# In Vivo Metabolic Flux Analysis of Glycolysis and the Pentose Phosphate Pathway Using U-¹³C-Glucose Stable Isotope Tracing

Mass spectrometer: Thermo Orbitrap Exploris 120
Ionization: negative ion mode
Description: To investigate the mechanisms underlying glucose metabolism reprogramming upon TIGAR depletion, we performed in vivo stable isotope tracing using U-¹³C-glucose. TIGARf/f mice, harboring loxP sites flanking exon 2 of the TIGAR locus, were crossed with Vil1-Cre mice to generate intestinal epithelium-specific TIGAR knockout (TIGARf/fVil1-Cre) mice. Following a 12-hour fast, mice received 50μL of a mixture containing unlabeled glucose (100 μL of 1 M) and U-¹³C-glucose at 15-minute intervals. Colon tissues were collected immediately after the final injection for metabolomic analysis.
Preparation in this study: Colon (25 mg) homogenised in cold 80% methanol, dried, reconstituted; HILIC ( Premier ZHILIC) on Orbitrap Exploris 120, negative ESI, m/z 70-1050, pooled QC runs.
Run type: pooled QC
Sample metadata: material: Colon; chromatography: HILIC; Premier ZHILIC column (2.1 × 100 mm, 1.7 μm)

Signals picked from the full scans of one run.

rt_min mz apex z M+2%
6.67 116.9235 2.4e4 - -
6.68 99.9257 7.5e4 - -
6.68 111.0201 6.2e4 - -
6.69 96.0203 1.7e5 - -
6.69 79.9573 1.4e5 - -
6.69 113.9366 7.0e4 - -
6.69 143.9015 3.5e4 - -
6.69 80.9651 2.0e4 - -
6.69 135.0424 1.6e5 - -
6.69 80.0016 1.5e5 - -
6.69 136.8916 1.4e5 - -
6.69 121.0156 1.3e5 - -
6.69 118.0159 1.1e5 - -
6.69 117.0208 9.7e4 - -
6.69 80.9168 8.0e4 - -
6.69 104.0131 8.0e4 - -
6.69 136.0264 6.0e4 - -
6.69 108.0315 4.7e4 - -
6.69 76.9700 4.6e4 - -
6.69 79.0175 3.9e4 - -
6.69 90.0097 3.4e4 - -
6.69 106.0285 3.2e4 - -
6.69 122.0345 2.9e4 - -
6.70 84.9906 1.2e5 - -
6.70 145.0267 1.1e5 - -
6.70 109.0156 7.7e4 - -
6.70 92.0128 5.2e4 - -
6.71 78.9188 6.4e4 - -
6.71 114.0560 5.6e4 - -
6.71 118.9326 3.0e4 - -
6.71 133.0086 2.4e4 - -
6.71 94.0240 2.4e4 - -
6.72 101.0609 6.2e4 - -
6.72 96.9696 1.6e5 - -
6.72 85.0295 1.3e5 - -
6.72 124.0074 5.5e4 - -
6.72 75.0087 5.2e4 - -
6.72 126.9050 3.8e4 - -
6.74 145.0267 9.7e4 - -
6.74 126.0309 4.6e4 - -
6.75 131.0826 1.6e5 1 -
6.75 72.9931 7.7e4 - -
6.75 96.9601 7.1e4 - -
6.75 101.0608 7.0e4 - -
6.75 109.0159 5.6e4 - -
6.75 102.0560 3.2e4 - -
6.75 133.0077 2.8e4 - -
6.75 85.0294 2.6e5 1 -
6.75 129.0193 1.8e5 1 -
6.75 147.0298 1.7e5 - -
6.75 136.8916 1.4e5 - -
6.75 111.0200 6.9e4 - -
6.76 73.0295 1.7e5 - -
6.76 87.0087 1.2e5 - -
6.76 133.0084 2.2e4 - -
6.77 78.9590 2.2e5 - -
6.77 74.0247 9.8e4 - -
6.77 112.9992 4.8e4 - -
6.77 101.0244 4.7e4 1 -
6.77 100.9336 3.6e4 - -
6.78 135.0424 1.5e5 - -
6.78 80.0016 1.3e5 - -
6.78 72.9931 8.0e4 - -
6.78 76.9700 4.9e4 - -
6.78 79.0175 3.9e4 - -
6.78 122.0346 2.5e4 - -
6.79 73.0295 1.8e5 - -
6.79 115.9207 3.9e4 - -
6.79 90.0097 3.0e4 - -
6.80 112.9856 9.5e4 - -
6.80 75.0087 5.3e4 - -
6.82 124.0074 5.5e4 - -
6.82 75.0086 4.6e4 - -
6.82 98.0248 3.8e4 - -
6.83 112.9993 3.9e4 - -
6.84 96.9696 1.5e5 - -
6.84 87.0087 9.3e4 - -
6.85 118.9269 9.1e4 - -
6.85 85.0043 2.3e5 - -
6.85 114.9345 1.5e5 - -
6.85 145.0268 9.7e4 - -
6.85 116.9233 2.6e4 - -
6.86 71.0138 2.0e5 - -
6.86 111.0088 1.4e5 - -
6.86 98.9492 4.9e4 - -
6.86 76.9700 4.3e4 - -
6.87 78.9590 1.7e5 - -
6.87 146.9659 4.9e4 - -
6.88 73.0295 1.7e5 - -
6.88 128.0353 1.3e5 - -
6.88 99.9258 6.6e4 - -
6.88 109.0156 6.6e4 - -
6.88 111.0200 6.5e4 - -
6.89 96.0203 1.3e5 - -
6.89 156.8948 1.2e5 - -
6.89 78.9189 6.9e4 - -
6.89 104.0128 6.1e4 - -
6.89 98.0247 3.4e4 - -
6.90 98.9490 5.4e4 - -
6.90 96.0091 3.2e4 1 -
6.91 92.0255 3.4e4 - -
6.92 158.8931 5.6e4 - -
6.92 126.0309 4.6e4 - -
6.92 116.9241 3.1e4 - -
6.92 96.9696 1.4e5 - -
6.92 128.0353 1.3e5 - -
6.93 136.0264 4.6e4 - -
6.94 145.0268 8.4e4 - -
6.94 98.0248 3.5e4 - -
6.95 74.0247 9.4e4 - -
6.95 84.9908 7.7e4 - -
6.95 104.0128 6.3e4 - -
6.96 78.9189 8.1e4 - -
6.96 111.0202 5.9e4 - -
6.96 126.9050 3.6e4 - -
6.96 112.9225 2.5e4 - -
6.96 78.9590 1.6e5 - -
6.96 96.0203 1.3e5 - -
6.96 128.0353 1.2e5 - -
6.96 146.9659 5.0e4 - -
6.96 76.9700 4.4e4 - -
6.96 75.0087 4.3e4 - -
6.96 116.9234 2.9e4 - -
6.97 71.0138 1.6e5 - -
6.97 130.0873 1.1e5 - -
6.97 118.9327 3.2e4 - -
6.98 73.0295 1.7e5 - -
6.98 147.0298 1.1e5 - -
6.98 112.9856 9.8e4 - -
6.98 114.0561 5.2e4 - -
6.98 72.9931 4.7e4 - -
6.99 87.0087 6.9e4 - -
6.99 83.0250 3.3e4 - -
7.00 96.9696 1.4e5 - -
7.00 96.0203 1.2e5 - -
7.00 116.0717 7.7e4 - -
7.00 109.0156 5.9e4 - -
7.00 126.0309 4.4e4 - -
7.00 101.0608 7.5e4 - -
7.00 136.0264 5.1e4 - -
7.01 134.0176 7.8e4 - -
7.01 129.0193 6.1e4 - -
7.02 78.9590 1.6e5 - -
7.02 94.9806 1.1e5 - -
7.02 79.0175 3.0e4 - -
7.03 118.9269 1.0e5 - -
7.03 74.0247 9.1e4 - -
7.03 82.9541 6.7e4 - -
7.04 80.0016 1.1e5 - -
7.04 109.0156 6.4e4 - -
7.05 84.9906 8.8e4 - -
7.05 116.0717 7.0e4 - -
7.05 111.0200 6.1e4 - -
7.05 114.0564 4.7e4 - -
7.05 76.9700 4.5e4 - -
7.05 92.0128 4.1e4 1 -
7.06 85.0043 2.5e5 - -
7.06 78.9590 1.8e5 - -
7.06 96.0203 1.3e5 - -
7.06 118.9269 1.1e5 - -
7.07 94.9806 1.2e5 - -
7.07 121.0156 1.0e5 - -
7.07 118.0159 8.6e4 - -
7.07 87.0087 6.6e4 - -
7.07 98.9490 5.7e4 - -
7.07 108.0315 3.6e4 - -
7.07 83.0138 1.9e4 - -
7.08 72.9931 3.8e4 - -
7.08 116.9231 3.0e4 - -
7.08 126.9050 3.8e4 - -
7.08 116.9240 3.0e4 - -
7.10 128.0353 1.2e5 - -
7.10 130.0873 1.1e5 - -
7.10 96.9600 8.6e4 - -
7.10 80.9169 7.8e4 - -
7.10 114.0564 4.3e4 - -
7.10 72.9931 4.3e4 - -
7.10 79.0175 3.3e4 - -
7.11 73.0295 1.8e5 - -
7.11 136.8916 1.1e5 - -
7.11 116.0717 7.0e4 - -
7.11 76.9700 4.5e4 - -
7.11 96.9696 1.3e5 - -
7.11 135.0424 1.2e5 - -
7.11 118.9269 1.1e5 - -
7.11 82.9541 7.3e4 - -
7.11 98.0248 3.4e4 - -
7.12 80.0016 1.2e5 - -
7.12 147.0298 1.0e5 - -
7.12 104.0128 6.3e4 - -
7.12 136.0264 5.5e4 - -
7.12 112.9993 3.8e4 - -
7.12 75.0087 3.6e4 - -
7.14 80.9168 9.3e4 - -
7.14 111.0200 5.9e4 - -
7.14 108.0315 3.9e4 - -
7.15 78.9590 2.4e5 - -
7.15 71.0138 1.6e5 - -
7.15 96.0203 1.3e5 - -
7.15 78.9189 8.7e4 - -
7.15 98.9490 5.8e4 - -
7.15 143.9156 4.1e4 - -
7.15 84.9512 2.8e4 - -
7.15 136.8916 1.0e5 - -
7.15 118.0159 8.8e4 - -
7.15 96.9601 8.8e4 - -
7.15 87.0087 7.6e4 - -
7.15 129.0193 6.3e4 - -
7.15 75.0087 3.6e4 - -
7.16 111.0088 1.7e5 1 -
7.16 85.0297 5.8e4 - -
7.16 72.9931 4.4e4 - -
7.17 73.0295 1.8e5 - -
7.17 99.9258 9.3e4 - -
7.17 74.0247 8.6e4 - -
7.17 82.9541 8.1e4 - -
7.17 143.9156 4.4e4 - -
7.17 79.0176 3.5e4 - -
7.17 123.9020 2.3e4 - -
7.18 78.9590 2.5e5 - -
7.18 118.9269 1.0e5 1 -
7.18 78.9189 9.2e4 - -
7.18 75.0087 3.6e4 - -
7.18 123.0186 3.2e4 - -
7.18 102.0560 2.3e4 - -
7.19 80.0016 1.1e5 - -
7.19 116.9317 6.5e4 - -
7.19 85.0043 2.3e5 - -
7.19 135.0424 1.3e5 - -
7.19 96.0203 1.3e5 - -
7.19 118.0159 8.9e4 - -
7.19 104.0128 6.4e4 - -
7.19 136.0264 5.1e4 - -
7.19 108.0316 3.7e4 - -
7.20 80.9168 9.5e4 - -
7.20 122.0345 1.9e4 - -
7.21 78.9590 2.3e5 - -
7.21 114.9341 1.9e5 - -
7.21 112.9856 9.4e4 - -
7.22 118.9269 1.1e5 - -
7.22 79.0175 3.2e4 - -
7.22 84.9511 3.0e4 - -
7.23 74.0247 8.8e4 - -
7.23 118.0159 8.4e4 - -
7.23 109.0156 6.3e4 - -
7.24 112.9993 3.6e4 - -
7.25 85.0043 2.1e5 - -
7.26 119.0172 1.4e5 - -
7.26 128.0353 1.1e5 - -
7.26 136.8916 1.0e5 - -
7.26 114.9344 1.8e5 - -
7.26 111.0088 9.3e4 - -
7.26 98.9490 5.5e4 - -
7.26 87.0087 5.5e4 - -
7.26 75.0087 3.4e4 - -
7.27 118.9269 1.1e5 - -
7.27 85.0295 5.7e4 - -
7.27 136.0264 4.7e4 - -
7.28 71.0138 1.3e5 - -
7.28 80.0016 1.1e5 - -
7.28 126.0309 3.9e4 - -
7.28 79.0176 2.9e4 - -
7.29 145.0268 8.3e4 - -
7.29 99.0088 2.2e4 1 -
7.30 88.0404 1.6e5 - -
7.30 74.0247 8.7e4 - -
7.30 136.0264 5.2e4 - -
7.30 114.9344 1.9e5 - -
7.30 96.0203 1.2e5 - -
7.30 118.0159 7.8e4 - -
7.30 109.0156 5.9e4 - -
7.30 116.9237 3.1e4 - -
7.31 135.0424 1.2e5 - -
7.31 112.9856 9.4e4 - -
7.31 104.0129 5.8e4 - -
7.32 85.0043 2.0e5 - -
7.32 96.9696 1.1e5 - -
7.32 99.9260 7.1e4 - -
7.32 76.9700 4.5e4 - -
7.33 101.0609 7.6e4 - -
7.33 98.9490 5.4e4 - -
7.34 98.0248 3.5e4 - -
7.34 116.9338 3.1e4 - -
7.34 80.9168 7.6e4 - -
7.35 73.0295 1.9e5 - -
7.35 88.0404 1.6e5 - -
7.35 111.0200 5.8e4 - -
7.36 85.0043 2.0e5 - -
7.36 121.0156 8.8e4 - -
7.36 84.9906 8.2e4 - -
7.37 109.0156 5.7e4 - -
7.37 122.0346 2.0e4 - -
7.38 88.0404 1.5e5 - -
7.38 119.0170 1.5e5 - -
7.38 74.0247 8.6e4 - -
7.38 78.9189 7.0e4 - -
7.38 93.0094 2.0e4 - -
7.38 76.9700 4.5e4 - -
7.38 72.9931 3.0e4 - -
7.39 134.8946 2.4e5 - -
7.39 126.9050 4.1e4 - -
7.40 94.9806 1.2e5 - -
7.40 118.9269 1.1e5 - -
7.41 82.9543 6.2e4 - -
7.41 129.0193 4.9e4 - -
7.41 98.0248 3.2e4 - -
7.41 96.0091 3.0e4 - -
7.42 96.0203 1.1e5 - -
7.42 71.0139 9.2e4 - -
7.42 96.9601 4.0e4 - -
7.43 96.9696 1.1e5 - -
7.43 112.9856 1.0e5 - -
7.43 136.8916 7.8e4 - -
7.43 87.0087 4.9e4 - -
7.43 126.0309 4.2e4 - -
7.43 71.0138 9.3e4 - -
7.43 101.0608 8.1e4 - -
7.43 111.0200 5.7e4 - -
7.43 111.0088 4.4e4 - -
7.44 78.9590 1.2e5 - -
7.44 109.0156 5.5e4 - -
7.45 134.8946 2.3e5 - -
7.45 96.0203 1.2e5 - -
7.45 116.0717 6.7e4 - -
7.45 80.9169 6.6e4 - -
7.45 98.0248 3.4e4 - -
7.45 118.9327 3.2e4 - -
7.45 101.0244 2.2e4 - -
7.46 126.9050 3.9e4 - -
7.47 119.0170 1.6e5 1 -
7.47 135.0424 1.1e5 - -
7.47 128.0353 1.0e5 - -
7.47 145.0268 7.3e4 1 -
7.47 129.0193 4.6e4 - -
7.47 114.0563 4.5e4 - -
7.47 118.9269 1.0e5 - -
7.47 80.0016 9.7e4 - -
7.47 154.9473 7.8e4 - -
7.47 75.0087 3.0e4 - -
7.47 72.9932 2.8e4 - -
7.47 116.9234 2.8e4 - -
7.49 146.9659 8.5e4 - -
7.49 112.9225 2.6e4 - -
7.50 94.9806 1.2e5 - -
7.50 78.9590 1.1e5 - -
7.50 128.0353 1.0e5 - -
7.50 74.0247 8.8e4 - -
7.50 85.0295 5.5e4 - -
7.51 145.0268 7.6e4 - -
7.51 136.0264 4.6e4 - -
7.51 108.0316 3.4e4 - -
7.51 98.0248 3.3e4 - -
7.51 90.0097 2.5e4 - -
7.51 84.9512 2.3e4 - -
7.51 104.0129 5.7e4 - -
7.52 129.0193 4.5e4 - -
7.52 111.0088 3.3e4 - -
7.52 75.0087 2.7e4 - -
7.53 96.9698 8.8e4 - -
7.53 112.0153 4.5e4 - -
7.53 126.0309 3.8e4 1 -
7.54 130.0873 1.0e5 - -
7.54 80.0016 9.7e4 - -
7.54 136.8916 7.2e4 - -
7.54 109.0156 6.2e4 - -
7.54 108.0316 3.7e4 - -
7.55 128.0353 1.1e5 - -
7.55 78.9590 1.0e5 - -
7.55 112.9856 1.0e5 - -
7.55 104.0128 5.6e4 - -
7.55 76.9701 4.5e4 - -
7.56 74.0247 7.8e4 - -
7.56 96.9601 3.2e4 - -
7.56 96.0203 1.1e5 - -
7.56 118.9269 9.7e4 - -
7.56 84.9907 8.0e4 - -
7.56 92.0128 3.4e4 - -
7.56 75.0088 2.9e4 - -
7.57 94.9806 1.2e5 - -
7.57 76.9700 4.4e4 - -
7.57 87.0087 4.1e4 - -
7.57 98.0248 3.2e4 - -
7.57 72.9931 2.5e4 - -
7.57 102.0560 2.0e4 - -
7.59 134.8946 2.2e5 - -
7.59 73.0295 1.9e5 - -
7.59 130.0873 1.0e5 - -
7.59 96.9696 8.8e4 - -
7.59 78.9189 6.9e4 - -
7.60 96.0203 1.1e5 - -
7.60 118.0159 7.6e4 - -
7.60 80.9168 7.3e4 - -
7.60 76.9700 4.2e4 - -
7.60 87.0087 3.8e4 1 -
7.60 98.0248 3.1e4 - -
7.60 94.9806 1.1e5 - -
7.60 71.0138 7.5e4 - -
7.60 104.0129 5.3e4 - -
7.61 112.9856 1.0e5 - -
7.61 116.9235 2.7e4 - -
